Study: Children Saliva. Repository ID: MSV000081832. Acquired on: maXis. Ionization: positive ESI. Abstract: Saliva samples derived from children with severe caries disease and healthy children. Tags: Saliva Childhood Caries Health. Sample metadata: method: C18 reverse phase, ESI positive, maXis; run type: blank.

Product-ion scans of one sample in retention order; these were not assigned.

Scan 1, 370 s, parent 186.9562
89.9692,0.175 91.9587,0.143 115.9710,0.188 126.0588,0.148
127.9654,0.152 128.0950,0.137 128.9506,0.207 130.1233,0.167
135.9443,0.135 141.9977,0.154 145.1060,0.222 145.9059,0.177
145.9277,1.000 147.0187,0.232 163.1153,0.449 163.1667,0.146
163.9421,0.854 164.1180,0.422 169.9751,0.148 181.9482,0.812
182.9829,0.211 186.9545,0.698

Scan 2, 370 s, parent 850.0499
184.0752,0.513 227.9164,0.076 285.0072,0.079 302.9491,0.069
407.9295,0.079 431.9459,0.086 456.3571,0.111 544.9601,0.086
660.2081,0.100 676.9929,0.105 709.9212,0.086 733.5988,0.072
770.4349,0.073 782.3165,0.088 784.5455,0.079 807.8590,0.114
808.0042,1.000 808.0869,0.100 809.0191,0.089 830.7136,0.085
847.6813,0.242 850.0623,0.259

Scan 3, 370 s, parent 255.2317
111.0341,1.000 127.0596,0.330 130.0132,0.424 135.1082,0.492
160.9791,0.534 193.1958,0.746 196.0777,0.093 197.9186,0.670
205.0328,0.661 213.0678,0.619 213.9273,0.356 223.1434,0.975
232.0214,0.746 237.1186,0.644 237.2288,0.703 239.2388,0.466
245.1457,0.661 249.9639,0.237 253.1852,0.203

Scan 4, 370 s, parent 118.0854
96.5150,0.120 107.5158,0.193 108.9570,0.092 118.0884,1.000

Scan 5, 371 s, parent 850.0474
101.0613,0.053 125.0040,0.053 164.0040,0.056 184.0718,0.705
325.0267,0.060 345.0193,0.058 445.1447,0.068 446.2420,0.053
532.1741,0.058 543.9680,0.072 544.9784,0.060 561.2252,0.057
623.7586,0.055 675.9839,0.161 790.9719,0.088 808.0016,1.000
809.0073,0.187 809.0723,0.062 813.9072,0.065 846.6854,0.053
847.6971,0.133 850.0501,0.619

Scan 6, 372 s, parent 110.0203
77.9982,0.084 82.9954,0.133 86.0059,0.042 87.0033,0.666
88.0016,0.096 90.0054,0.062 96.0103,0.423 97.0203,0.061
97.9344,0.057 98.9496,0.056 99.0118,0.194 99.9466,0.056
102.0129,0.064 102.0312,0.074 110.0198,1.000

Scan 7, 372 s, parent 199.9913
96.9615,0.168 112.9568,0.114 115.9790,0.086 116.9753,0.191
121.1029,0.175 124.9675,0.107 128.9534,0.180 155.9771,0.119
156.0944,0.175 158.0025,1.000 158.9612,0.489 159.1435,0.149
175.9799,0.098 176.0140,0.091 176.9591,0.026 178.9735,0.205
182.0078,0.096 182.9634,0.124

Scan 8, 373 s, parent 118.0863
90.9007,0.178 96.5177,0.223 98.5104,0.252 118.0845,1.000

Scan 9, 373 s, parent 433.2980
115.0746,0.370 172.0348,0.273 179.0000,0.933 180.9767,0.752
180.9948,0.273 184.0716,0.373 194.9953,0.241 201.8620,0.238
210.9836,0.232 213.0056,0.476 216.9635,0.228 264.2696,0.235
281.1151,0.270 301.2910,0.248 322.9066,0.244 324.2625,0.254
325.0021,0.248 361.1405,0.267 376.1658,0.232 415.2234,0.254
424.3580,0.296 433.2945,1.000

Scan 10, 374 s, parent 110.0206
87.0060,0.282 88.0031,0.109 96.0146,0.115 99.0118,0.429
99.1378,0.013 108.0199,0.095 110.0204,1.000

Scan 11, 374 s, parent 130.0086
88.0499,0.199 88.9824,0.269 97.0087,0.159 111.0410,0.099
121.0238,0.274 130.0067,1.000

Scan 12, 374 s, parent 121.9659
102.0383,0.299 103.9502,0.397 104.0174,0.140 118.9683,0.337
121.9655,1.000

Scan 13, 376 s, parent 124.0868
84.9587,0.468 90.9456,0.699 102.9476,0.323 115.9623,0.441
124.0900,1.000

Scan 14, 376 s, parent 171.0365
106.9915,0.154 119.0163,0.359 120.0210,0.253 129.9311,0.330
130.0006,0.352 132.0049,0.176 143.9914,0.271 148.0161,1.000
149.9509,0.242

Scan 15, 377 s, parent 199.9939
106.9946,0.148 113.9807,0.047 114.9699,0.262 116.9717,0.195
125.0035,0.227 128.9536,0.430 131.9537,0.140 135.9488,0.221
141.9630,0.320 148.9760,0.215 158.0015,1.000 158.9610,0.529
159.0880,0.186 159.9669,0.317 176.0188,0.177 176.9706,0.215
177.9342,0.151 181.9962,0.331 183.0857,0.203 189.1393,0.058
199.9953,0.203

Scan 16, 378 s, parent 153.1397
107.9585,0.095 133.9238,0.154 148.9770,0.115 153.1373,1.000

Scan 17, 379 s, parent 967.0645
165.9397,0.120 171.1185,0.089 186.1051,0.115 229.9292,0.083
230.9576,0.104 435.8442,0.078 454.9509,0.106 464.9988,0.135
476.4185,0.116 613.7090,0.074 639.2824,0.090 664.1210,0.072
703.0577,0.076 727.9224,0.081 777.8630,0.107 805.0807,0.088
862.4053,0.103 896.0289,0.083 922.0095,1.000 923.0155,0.276
934.7412,0.100 948.9651,0.100

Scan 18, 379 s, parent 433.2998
113.0573,0.246 138.9779,0.252 165.9852,0.192 178.9995,0.458
184.0730,0.335 195.0002,0.192 198.0127,0.361 209.0101,0.212
216.8312,0.232 218.0469,0.206 222.0096,0.235 231.0058,0.186
241.1803,0.401 256.0036,0.341 323.9524,0.212 326.0272,0.189
336.3218,0.232 347.0073,0.186 359.2004,0.364 359.9232,0.295
396.2606,0.224 433.2950,1.000

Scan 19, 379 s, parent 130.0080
78.9969,0.116 85.0286,0.068 86.0266,0.098 88.9824,0.071
89.0191,0.075 89.0456,0.021 89.1096,0.014 118.9612,0.021
120.0251,0.193 130.0077,1.000

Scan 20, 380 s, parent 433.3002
139.1467,0.584 147.9725,0.637 158.9943,0.508 166.9837,0.531
180.9846,0.697 189.1246,0.523 197.0248,0.576 213.0039,0.985
214.9886,0.758 215.9881,0.523 221.0274,0.508 247.0153,0.750
249.0098,0.629 281.0989,0.947 283.0938,0.750 354.8880,0.584
389.3689,0.523 405.8694,1.000 408.2586,0.599 409.2821,0.705
411.0650,0.644 424.3535,0.675

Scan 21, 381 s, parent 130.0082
88.9808,0.074 89.1203,0.061 97.0088,0.124 128.0140,0.093
130.0099,1.000

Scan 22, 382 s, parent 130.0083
88.9805,0.412 90.9484,0.204 130.0069,1.000

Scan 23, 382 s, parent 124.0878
98.9640,0.153 113.9737,0.143 114.9773,0.117 124.0866,1.000

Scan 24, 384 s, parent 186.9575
88.9672,0.114 91.9587,0.096 96.9605,0.129 114.9662,0.131
117.9363,0.128 128.9604,0.151 135.9498,0.273 141.9597,0.125
144.9231,0.159 145.9309,0.408 147.1055,0.107 159.9718,0.112
163.1140,1.000 163.9382,0.816 163.9718,0.292 168.1088,0.146
168.9785,0.204 170.9827,0.108 181.1277,0.138 181.9480,0.274
185.1143,0.172 186.9576,0.352

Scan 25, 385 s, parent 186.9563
88.9690,0.108 105.9340,0.257 115.9653,0.119 127.0908,0.119
128.9512,0.237 141.9586,0.183 141.9865,0.107 145.1070,0.174
145.9302,0.366 146.9290,0.155 146.9622,0.464 159.9639,0.111
161.0012,0.098 163.1134,0.964 163.9378,1.000 163.9645,0.120
163.9872,0.108 168.1014,0.118 169.9850,0.151 181.9563,0.670
183.1153,0.104 186.9572,0.904

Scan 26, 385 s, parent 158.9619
106.9937,0.597 107.0906,0.056 108.9982,0.486 112.9580,0.495
116.9761,0.449 117.9177,0.375 117.9399,0.426 119.9606,0.301
124.9958,0.051 128.9516,1.000 129.9518,0.338 130.0089,0.292
145.9397,0.366 158.9597,0.588

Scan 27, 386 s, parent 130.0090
88.9164,0.208 88.9817,0.200 89.9392,0.104 97.0052,0.262
113.0609,0.068 115.9855,0.211 119.8795,0.059 130.0080,1.000

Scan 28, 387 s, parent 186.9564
114.0779,0.101 118.9439,0.330 119.9462,0.286 127.0903,0.220
127.9760,0.211 128.9496,0.204 135.9438,0.236 141.9507,0.447
142.9898,0.261 145.1016,0.296 145.9295,0.324 158.9525,0.314
163.0985,0.192 163.9399,1.000 164.1593,0.066 164.9437,0.164
181.9533,0.761 181.9797,0.189 186.9561,0.226

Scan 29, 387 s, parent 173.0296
90.9761,0.139 96.9658,0.230 99.0005,0.133 114.0947,0.145
122.0207,0.197 128.9529,0.166 131.9301,0.905 132.0027,0.253
133.0000,0.031 137.9629,0.149 148.9776,0.139 149.9391,0.237
150.0152,1.000 151.9355,0.106 167.9514,0.241 169.9914,0.129

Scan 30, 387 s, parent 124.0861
90.9512,0.232 107.0611,0.156 113.9626,0.198 121.9641,0.251
124.0853,1.000

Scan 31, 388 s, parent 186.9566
97.9718,0.177 101.9418,0.112 114.9701,0.107 117.9350,0.224
127.0941,0.153 128.9532,0.270 131.9647,0.112 139.0787,0.107
141.9616,0.114 142.9948,0.182 145.1045,0.223 145.9265,0.431
145.9551,0.245 163.0894,0.117 163.1156,0.578 163.9390,1.000
163.9630,0.136 164.9435,0.111 180.9751,0.123 181.9511,0.763
183.9259,0.107 186.9579,0.734

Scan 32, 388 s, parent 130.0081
88.9817,0.327 104.0070,0.422 107.0131,0.530 114.9710,0.339
120.0183,0.319 130.0054,1.000

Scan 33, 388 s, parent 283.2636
95.0840,0.177 113.1296,0.166 115.0879,0.225 117.9950,0.146
127.1455,0.328 139.1120,0.211 149.1354,0.164 177.8987,0.151
218.0114,0.124 225.2201,0.193 226.8903,0.128 233.8963,0.166
237.2363,0.119 240.2707,0.124 241.8851,0.400 242.0121,0.135
242.9712,0.153 247.2359,0.164 261.0105,0.128 265.2617,0.326
266.0447,0.164 283.2657,1.000

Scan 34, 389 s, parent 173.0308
128.0526,0.111 130.9637,0.101 131.0133,0.142 131.9281,0.614
133.9723,0.151 137.9677,0.113 149.9408,0.264 150.0143,1.000
151.0647,0.021 153.9541,0.087 155.9689,0.092 173.0311,0.122

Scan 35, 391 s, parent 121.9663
84.9268,0.237 90.9498,0.309 104.0070,0.200 113.9657,0.356
113.9969,0.268 121.9687,1.000

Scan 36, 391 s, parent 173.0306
88.0122,0.368 90.9031,0.246 112.9545,0.217 131.0088,0.093
131.9294,0.751 132.0037,0.627 132.9341,0.178 138.9852,0.124
140.9982,0.234 148.0183,0.171 149.9417,0.590 150.0121,1.000
151.0112,0.256 158.9856,0.256 167.9477,0.300 168.9500,0.200
173.0322,0.166

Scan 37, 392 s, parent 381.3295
129.0518,0.023 147.0854,0.031 184.0808,0.032 193.0485,0.025
195.1198,0.030 209.0466,0.034 209.0665,0.028 223.0719,0.023
247.9725,0.031 261.2245,0.020 310.0637,0.035 320.8606,0.021
325.0814,0.026 332.9767,0.027 334.2976,0.024 347.2802,0.070
352.2537,0.036 360.2513,0.034 363.3196,0.034 366.1947,0.024
379.2640,0.023 381.3295,1.000

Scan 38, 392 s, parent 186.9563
83.9304,0.143 114.9706,0.186 116.9183,0.129 117.9379,0.418
118.9472,0.182 127.0956,0.200 128.9496,0.683 129.9703,0.198
135.9478,0.228 142.9905,0.188 145.9300,0.789 163.1144,1.000
163.9401,0.915 163.9620,0.152 163.9962,0.126 164.1061,0.124
181.0260,0.161 181.1882,0.182 181.9498,0.763 181.9775,0.175
182.9806,0.129 186.9543,0.522

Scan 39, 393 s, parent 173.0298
89.9389,0.224 90.9031,0.176 104.0091,0.388 113.9615,0.183
114.0954,0.214 120.0227,0.181 122.0252,0.214 130.9653,0.112
131.9336,0.690 131.9839,0.200 132.0035,0.912 133.9262,0.243
136.9873,0.060 140.0084,0.221 148.9854,0.167 149.9409,1.000
150.0128,0.995 151.0162,0.114 151.8957,0.138 157.0935,0.183
173.0276,0.233

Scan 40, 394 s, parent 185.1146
84.9595,0.057 89.9385,0.055 99.9700,0.101 117.9329,0.109
117.9570,0.139 117.9803,0.089 126.9571,0.114 127.0950,0.103
127.9762,0.126 128.9513,0.261 130.9528,0.130 144.9675,0.135
145.0893,0.059 158.1152,0.105 161.9719,0.265 163.1133,0.458
163.9405,0.142 163.9590,0.074 167.9734,0.086 176.9731,0.057
181.9514,0.153 185.1168,1.000

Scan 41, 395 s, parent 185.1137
97.9701,0.132 98.9611,0.134 105.9370,0.100 115.9635,0.105
117.9779,0.113 121.0646,0.077 124.9662,0.137 127.9760,0.234
128.9548,0.145 138.9653,0.093 145.1093,0.140 145.9289,0.107
160.9693,0.179 161.9420,0.158 163.1177,0.305 163.9873,0.174
168.9554,0.085 171.9662,0.117 179.9778,0.167 181.1216,0.101
181.9508,0.091 185.1142,1.000

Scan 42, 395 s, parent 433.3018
83.0833,0.222 167.0276,0.165 172.9954,0.200 180.0112,0.143
180.9801,0.299 184.0738,0.460 196.9777,0.301 197.0091,0.129
214.9902,0.157 239.9964,0.170 249.0833,0.138 265.1031,0.147
266.2537,0.131 281.1023,0.174 315.1872,0.204 317.1907,0.132
333.0521,0.161 373.2425,0.134 411.2852,0.220 424.3450,0.157
430.3235,0.186 433.2988,1.000

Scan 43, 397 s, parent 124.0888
113.9611,0.119 115.9638,0.079 116.0925,0.046 124.0875,1.000

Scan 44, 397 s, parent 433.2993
121.0327,0.107 135.1127,0.108 164.9890,0.310 179.0006,0.205
184.0742,0.288 185.9601,0.115 198.0132,0.146 217.0081,0.146
230.9995,0.129 247.0115,0.145 263.0987,0.158 266.9038,0.111
267.0919,0.124 309.1475,0.121 342.3423,0.104 365.0727,0.137
392.4697,0.126 397.3373,0.108 403.1204,0.140 408.8537,0.115
411.3978,0.111 433.2984,1.000

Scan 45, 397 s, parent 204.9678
105.9379,0.807 163.0968,0.747 170.1225,1.000 174.1067,0.639
176.9717,0.542 177.9646,0.880 180.9420,0.723 181.9708,0.675

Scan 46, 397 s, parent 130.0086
118.9624,0.213 130.0077,1.000

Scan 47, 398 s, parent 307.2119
121.0143,0.109 137.0130,0.140 138.0149,0.061 141.9565,0.130
153.0059,0.243 157.0077,0.143 171.0125,0.256 179.0562,0.338
190.0294,0.184 205.9916,0.134 223.1093,0.134 224.1210,0.073
225.9378,0.195 266.0279,0.084 283.8696,0.113 288.2277,0.157
289.2027,0.120 305.0472,0.115 305.1512,0.117 305.2488,0.382
305.2986,0.384 307.2099,1.000

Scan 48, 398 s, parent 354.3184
99.0669,0.356 114.0567,0.383 123.1138,0.537 129.0694,0.349
145.9826,0.450 173.0496,0.665 177.9565,0.597 184.0702,1.000
203.1120,0.483 210.0639,0.651 253.2885,0.282 259.1637,0.423
294.0396,0.584 318.2845,0.403 323.2617,0.543 331.2990,0.866
331.7435,0.322 332.2980,0.356 333.3053,0.557 334.2794,0.396
352.1857,0.087 352.2238,0.383

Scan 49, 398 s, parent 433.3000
137.1443,0.260 179.0050,0.210 183.0063,0.199 184.0697,0.749
198.0122,0.303 198.9684,0.179 239.2387,0.186 241.1772,0.258
253.0641,0.154 267.1029,0.174 276.2389,0.197 281.1092,0.235
298.1020,0.170 307.0920,0.165 329.1954,0.156 329.8465,0.213
339.2252,0.201 359.0693,0.238 395.2164,0.177 416.2582,0.192
431.2589,0.267 433.2958,1.000

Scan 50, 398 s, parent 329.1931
77.0084,0.214 99.1384,0.185 113.1140,0.177 121.1064,0.188
125.0655,0.195 138.0110,0.180 149.1002,0.336 201.1293,0.294
201.1502,0.177 214.9523,0.169 221.1119,0.172 223.1294,0.341
224.1166,0.333 239.1169,0.167 243.1976,0.221 246.1285,0.211
263.9124,0.409 273.0587,0.164 286.8304,0.297 290.2087,0.258
307.2134,1.000 308.2043,0.180

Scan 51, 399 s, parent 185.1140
89.0427,0.046 103.9456,0.069 114.9727,0.044 117.9793,0.042
118.9452,0.043 119.0861,0.040 127.0934,0.063 128.9529,0.155
132.9524,0.050 140.0738,0.063 140.9931,0.041 142.9623,0.067
145.9307,0.060 161.9418,0.059 163.1160,0.157 163.9398,0.102
168.1041,0.045 178.9877,0.057 179.9603,0.045 179.9831,0.081
181.9478,0.051 185.1164,1.000

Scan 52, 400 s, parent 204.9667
91.9546,0.571 96.0898,0.452 99.0063,0.542 114.0533,0.476
135.1178,0.482 145.1082,0.512 162.0759,0.303 162.9452,1.000
175.1213,0.339 186.0752,0.280 186.1040,0.440 186.9635,0.464
187.9601,0.363 189.0482,0.322

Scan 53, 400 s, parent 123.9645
78.9977,0.276 104.9442,0.333 105.9526,0.214 107.0646,0.593
113.9673,0.469 117.9581,0.167 121.9656,0.281 123.9636,1.000

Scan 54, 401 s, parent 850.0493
184.0733,1.000 185.0844,0.076 258.9738,0.046 300.9651,0.040
305.2449,0.029 312.0045,0.035 348.9743,0.029 385.2354,0.032
435.4128,0.046 445.2138,0.029 583.9974,0.036 620.7808,0.031
675.9877,0.093 698.7579,0.035 728.2386,0.036 773.6242,0.037
807.9995,0.479 808.9993,0.059 846.6561,0.044 847.6802,0.083
847.7174,0.072 850.0477,0.119

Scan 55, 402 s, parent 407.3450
184.0730,1.000 192.9840,0.066 207.0605,0.083 223.0570,0.087
228.0682,0.098 247.2437,0.062 251.0702,0.069 263.8576,0.083
264.2665,0.072 277.7760,0.050 281.2108,0.055 289.0512,0.103
292.9451,0.103 303.1590,0.078 337.1971,0.115 343.2739,0.058
343.9348,0.089 344.3113,0.083 359.0513,0.071 368.3824,0.053
386.2281,0.082 399.3577,0.066

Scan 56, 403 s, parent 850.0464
184.0727,1.000 185.0737,0.106 248.9149,0.095 250.9129,0.080
300.9609,0.058 359.0269,0.070 378.1461,0.068 500.8322,0.074
508.9145,0.056 572.1661,0.068 619.0259,0.064 666.5920,0.062
667.6839,0.063 675.9737,0.123 731.2860,0.065 807.5486,0.088
808.0030,0.845 809.0129,0.133 810.0259,0.064 846.6862,0.056
847.6840,0.366 850.0532,0.139

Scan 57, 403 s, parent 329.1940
115.9634,0.120 125.0950,0.132 136.9976,0.052 149.1314,0.186
171.0134,0.319 221.0995,0.165 222.1808,0.069 223.1253,0.110
239.1116,0.145 263.1301,0.091 266.8689,0.115 276.0769,0.107
289.2039,0.124 293.2115,0.090 302.0442,0.096 302.9480,0.082
307.2121,1.000 308.2281,0.127 308.8928,0.162 327.2141,0.112
327.2524,0.134 329.1980,0.403

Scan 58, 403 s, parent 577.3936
107.9675,0.376 224.9890,1.000 239.0032,0.748 240.9795,0.477
254.9923,0.291 258.0147,0.442 259.9897,0.345 297.2361,0.298
325.0780,0.430 340.0599,0.318 340.1014,0.287 343.0896,0.322
345.9755,0.353 410.1649,0.353 417.3319,0.302 497.2639,0.291
509.3009,0.457 514.8794,0.291 515.1596,0.384 555.0219,0.411
557.3679,0.399 577.3985,0.632

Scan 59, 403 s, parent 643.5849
109.1043,0.286 122.0137,0.292 153.0059,0.303 171.0100,0.214
184.0769,0.240 224.1586,0.275 244.0501,0.289 318.9754,0.211
345.0743,0.214 375.8137,0.240 379.9172,0.243 389.2631,0.225
391.3005,0.347 393.2895,0.208 432.2862,0.211 463.3223,0.251
510.8170,0.205 542.0786,0.237 576.7112,0.211 627.4198,0.309
641.4567,0.220 643.5850,1.000

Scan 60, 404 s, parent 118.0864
118.0866,1.000

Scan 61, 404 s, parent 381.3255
145.0395,0.317 184.0727,1.000 202.9706,0.394 207.0304,0.456
209.0426,0.628 210.0511,0.489 211.1334,0.539 214.9854,0.461
223.0738,0.439 224.9783,0.595 231.0173,0.311 261.0342,0.467
277.2921,0.356 303.1396,0.350 305.2395,0.450 327.3035,0.372
337.9774,0.322 342.9967,0.439 360.2469,0.789 360.9312,0.311
378.1864,0.345 379.1310,0.467

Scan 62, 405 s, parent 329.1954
121.0200,0.112 137.0074,0.237 138.0088,0.159 152.9893,0.093
155.0188,0.138 171.0133,0.522 173.9556,0.121 222.1061,0.100
223.1178,0.361 224.1160,0.093 236.9176,0.124 267.2624,0.122
280.1315,0.121 307.2121,1.000 308.2155,0.325 309.1934,0.092
310.2145,0.179 311.3088,0.135 312.2790,0.095 314.1912,0.148
327.1671,0.108 329.1932,0.335

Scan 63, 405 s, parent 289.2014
95.0846,0.160 103.9560,0.126 121.0127,0.523 122.0137,0.125
137.0096,0.164 138.0055,0.075 153.0047,0.096 155.0285,0.180
170.1647,0.111 171.0104,0.244 172.0134,0.107 205.1052,0.333
213.1396,0.112 223.1204,1.000 225.1130,0.052 229.0523,0.059
231.8842,0.154 239.1129,0.370 246.1254,0.168 266.1111,0.106
280.1347,0.054
